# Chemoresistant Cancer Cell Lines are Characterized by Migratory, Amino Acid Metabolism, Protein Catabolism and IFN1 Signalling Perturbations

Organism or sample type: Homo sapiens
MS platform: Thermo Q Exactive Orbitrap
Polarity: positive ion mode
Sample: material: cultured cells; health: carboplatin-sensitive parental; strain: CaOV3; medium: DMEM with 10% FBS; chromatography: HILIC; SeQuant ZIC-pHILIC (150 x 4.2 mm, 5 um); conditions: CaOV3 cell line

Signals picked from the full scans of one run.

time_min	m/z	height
14.25	1052.759	3.5e6
14.25	208.939	3.1e6
14.25	906.773	1.6e6
14.25	663.847	1.6e6
14.25	286.151	1.6e6
14.25	236.917	1.4e6
14.25	665.031	1.3e6
14.25	839.890	1.3e6
14.25	147.998	1.2e6
14.25	128.915	9.9e5
14.27	800.812	7.3e6
14.27	654.829	5.0e6
14.27	946.793	4.1e6
14.27	508.847	3.6e6
14.27	1030.777	3.6e6
14.27	1136.740	2.9e6
14.27	592.830	2.5e6
14.27	676.810	2.4e6
14.27	1220.720	2.1e6
14.27	614.811	2.1e6
14.27	636.792	1.3e6
14.27	990.756	1.2e6
14.27	298.923	1.0e6
14.29	778.830	7.0e6
14.29	552.811	3.9e6
14.29	486.838	2.6e6
14.29	328.044	2.6e6
14.29	422.079	1.6e6
14.29	705.837	1.6e6
14.29	674.837	1.4e6
14.29	782.773	1.3e6
14.29	717.833	1.2e6
14.30	378.116	2.8e6
14.30	400.098	2.8e6
14.30	896.891	1.8e6
14.30	156.985	1.1e6
14.32	325.956	3.0e6
14.32	323.958	2.9e6
14.32	87.079	2.5e6
14.32	1042.872	1.8e6
